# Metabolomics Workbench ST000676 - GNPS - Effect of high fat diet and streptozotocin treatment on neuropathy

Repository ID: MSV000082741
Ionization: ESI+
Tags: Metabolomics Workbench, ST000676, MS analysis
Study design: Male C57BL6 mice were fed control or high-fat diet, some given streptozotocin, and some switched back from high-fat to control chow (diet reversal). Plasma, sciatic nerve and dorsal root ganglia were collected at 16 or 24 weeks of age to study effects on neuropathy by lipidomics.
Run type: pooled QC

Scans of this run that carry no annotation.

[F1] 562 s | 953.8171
#m/z	rel. int.
205.0818	5
279.1588	37
360.3524	16
429.3846	6
578.5400	5
640.6302	100
658.6421	6
675.6663	57
681.6639	5
846.5385	12
864.5786	8
893.6049	6
936.7039	8
950.7007	6

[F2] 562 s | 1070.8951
#m/z	rel. int.
413.2664	63
663.4491	3
680.6218	63
1070.8906	100

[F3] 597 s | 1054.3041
#m/z	rel. int.
184.0730	2
221.0854	2
281.0524	4
295.1053	1
341.0200	1
355.0701	10
369.1236	1
415.0359	1
429.0870	7
503.1093	5
577.1250	2
973.7314	1
1037.2777	2
1054.2977	100

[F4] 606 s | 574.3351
#m/z	rel. int.
149.0229	52
205.0857	37
279.1592	100
296.1846	5
574.3291	5

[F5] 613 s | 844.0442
#m/z	rel. int.
88.1148	7
265.2717	34
545.4487	97
547.4432	32
549.4793	81
573.4906	83
577.5251	100
786.5755	58
825.8033	40

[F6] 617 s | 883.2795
#m/z	rel. int.
577.8096	3
578.8185	16
578.8428	2
579.8160	10
579.8383	4
580.8290	13
581.8279	3
581.8559	3
601.5240	3
610.8500	2
610.8821	5
611.8704	11
612.8903	5
883.2758	100

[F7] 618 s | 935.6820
#m/z	rel. int.
589.5142	14
590.5216	32
613.6077	8
614.5201	4
631.6207	6
638.5275	5
648.5101	8
650.5233	4
877.7239	100
900.7625	7
917.8418	67
918.7418	6
918.7744	7
935.6811	59

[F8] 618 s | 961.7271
#m/z	rel. int.
615.5287	9
616.5391	13
639.5013	6
640.5365	4
648.5109	3
664.5532	2
878.7233	4
879.7289	47
903.7416	100
917.7141	12
926.7900	9
943.8709	4
944.7945	15
944.8577	3

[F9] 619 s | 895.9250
#m/z	rel. int.
551.5008	100
575.5063	9
577.5111	7
577.5312	5
597.4760	6
622.4921	6
623.4983	50
818.6659	7
830.6569	9
860.6848	5
860.7352	6
878.7181	5
879.7181	5
879.7503	17

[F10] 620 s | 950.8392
#m/z	rel. int.
339.2877	7
601.5158	9
602.5197	23
603.5306	55
604.5367	100
605.5394	93
627.5265	8
628.5358	10
629.5376	10
649.5168	14
650.5208	45
651.5245	53
653.5364	9
933.7801	57

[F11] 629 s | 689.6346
#m/z	rel. int.
147.1171	2
161.1323	3
367.3362	3
368.3385	4
369.3521	75
370.3558	100
672.5800	3

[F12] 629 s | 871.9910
#m/z	rel. int.
313.2682	13
369.3496	100
573.4711	13
573.5008	13
574.4872	26
575.5018	40
576.5052	13
598.4926	18
599.5041	56
600.5080	20
601.5169	14
784.5576	52
813.6815	21
855.7334	16

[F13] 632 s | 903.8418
#m/z	rel. int.
577.5145	11
578.5185	20
579.5250	16
580.5319	11
601.5144	22
602.5212	53
603.5265	94
604.5322	100
605.5401	55
606.5439	46
629.5367	22
630.5463	24
868.7681	7
886.7883	57

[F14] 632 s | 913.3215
#m/z	rel. int.
591.5297	3
592.5408	3
607.8541	2
608.8603	22
609.8664	24
610.8738	22
611.8749	15
612.8831	10
613.8923	3
626.5263	1
895.8660	2
896.7867	1
906.7667	1
913.3232	100

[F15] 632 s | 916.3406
#m/z	rel. int.
610.8745	6
611.8796	49
612.8862	47
613.8927	21
614.8849	2
916.3389	100

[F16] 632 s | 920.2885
#m/z	rel. int.
613.8908	34
614.8957	88
615.8997	100
616.8995	5

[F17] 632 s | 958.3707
#m/z	rel. int.
59.0624	4
88.1123	6
102.1278	4
958.3719	100

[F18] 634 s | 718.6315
#m/z	rel. int.
330.2615	2
369.3512	5
370.3518	18
371.3596	31
372.3621	24
373.3674	6
396.3714	4
397.3712	2
399.3889	2
616.1775	1
700.5936	1
701.6130	3
716.3547	2
718.6388	100

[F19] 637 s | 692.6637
#m/z	rel. int.
135.1171	2
147.1166	3
161.1323	3
162.1359	2
243.2107	2
244.2137	2
369.3517	57
370.3552	100
371.3586	74
675.6001	5

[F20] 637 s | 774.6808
#m/z	rel. int.
60.0456	2
100.1135	2
102.0915	33
102.1296	13
147.1200	1
184.0752	1
344.1962	3
369.3535	40
371.3660	1
470.4301	3
470.4523	3
673.5808	3
696.5718	3
774.6829	100

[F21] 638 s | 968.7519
#m/z	rel. int.
149.0226	14
205.0854	20
279.1577	100
296.1933	4
369.3510	68
673.5925	2
690.6178	49
883.7416	4
883.7873	2
908.7557	3
908.7931	3
968.7639	46

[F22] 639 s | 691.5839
#m/z	rel. int.
135.1165	3
147.1165	4
161.1320	5
175.1475	3
233.2258	2
243.2109	3
244.2144	2
257.2272	2
259.2422	2
287.2735	2
369.3513	94
370.3550	100
674.5963	5

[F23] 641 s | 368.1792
#m/z	rel. int.
88.1127	100
89.1159	47
90.1202	10
280.0815	3
323.3097	8
333.2803	3
351.2058	5

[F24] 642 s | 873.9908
#m/z	rel. int.
184.0719	21
574.5164	26
575.4951	62
575.5178	49
576.5036	100
577.5035	25
578.5195	49
599.5071	30
600.5146	50
601.5208	23
602.5259	23
786.5829	19
786.6133	49
856.7556	47

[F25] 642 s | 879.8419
#m/z	rel. int.
576.5082	6
577.5179	21
578.5219	58
579.5279	100
580.5281	87
581.5406	9
582.5477	7
603.5359	6
604.5417	29
605.5427	63
606.5464	58
862.7899	7
876.9962	3

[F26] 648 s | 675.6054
#m/z	rel. int.
135.1162	1
269.2307	1
287.2352	2
305.2476	16
360.3454	1
369.3524	5
371.3679	4
387.3314	2
399.3291	1
615.1895	4
616.1757	11
640.6267	10
658.5228	1
675.6041	100

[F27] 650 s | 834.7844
#m/z	rel. int.
184.0723	4
535.5103	5
537.5231	100
561.5220	61
563.5370	7
575.5037	19
589.5568	4
774.5809	5
817.7650	12
834.7914	88

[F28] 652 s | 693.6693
#m/z	rel. int.
147.1171	2
161.1330	3
243.2107	2
369.3527	79
370.3564	100
676.6135	3

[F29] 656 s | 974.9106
#m/z	rel. int.
88.1121	6
579.5374	1
579.5741	2
580.5423	2
603.5294	2
871.7700	3
872.7749	10
872.8287	1
873.7782	50
914.7609	2
974.8992	100

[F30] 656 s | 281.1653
#m/z	rel. int.
121.0299	3
122.0327	3
123.0348	3
149.0231	53
150.0267	87
151.0286	100
205.0840	4
206.0896	8
207.0904	19
281.1655	25

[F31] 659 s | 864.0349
#m/z	rel. int.
561.5164	3
562.5257	7
563.5378	52
564.5418	100
565.5525	11
566.5593	21
576.5058	4
589.5555	7
590.5569	16
591.5721	3
592.5766	7
603.5324	5
604.5371	14
846.7962	19

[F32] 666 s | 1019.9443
#m/z	rel. int.
369.3527	31
937.8190	93
938.8209	2
1019.9560	100

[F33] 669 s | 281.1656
#m/z	rel. int.
121.0256	3
122.0316	3
123.0329	3
149.0229	58
150.0260	83
151.0275	100
205.0870	4
206.0896	8
207.0914	17
281.1652	24

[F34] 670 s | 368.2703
#m/z	rel. int.
88.1127	100
89.1160	44
90.1199	5
199.9630	6
323.3120	5
368.2695	60

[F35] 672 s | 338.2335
#m/z	rel. int.
59.0622	100
60.0656	24
60.0823	55
88.1117	6
88.1174	8
139.1112	8
149.0227	28
205.0847	6
255.1618	12
279.1553	25
303.3017	17
321.2672	12
321.2930	7
321.3160	20

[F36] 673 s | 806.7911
#m/z	rel. int.
184.0751	27
505.4939	6
507.5118	11
533.5287	47
535.5449	51
561.5608	5
563.5775	5
623.4892	5
695.3359	4
743.4567	5
747.4786	4
771.6803	3
789.8033	3
806.7985	100

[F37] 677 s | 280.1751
#m/z	rel. int.
121.0281	5
122.0318	4
149.0232	100
150.0266	99
205.0860	6
206.0894	15

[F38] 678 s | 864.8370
#m/z	rel. int.
549.4844	2
563.5406	15
565.5550	62
577.5199	9
591.5703	44
593.5858	15
605.5501	5
619.6071	3
847.8146	14
864.8284	100

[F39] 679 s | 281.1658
#m/z	rel. int.
121.0280	3
122.0320	3
123.0332	4
149.0233	55
150.0266	81
151.0284	100
205.0871	3
206.0886	9
207.0912	19
281.1660	21

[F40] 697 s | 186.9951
#m/z	rel. int.
85.9455	2
88.0210	4
104.9919	100
113.9750	3
123.0810	3
127.9558	11
145.0989	5
145.9623	3
169.0855	3
169.9657	16
186.9938	45
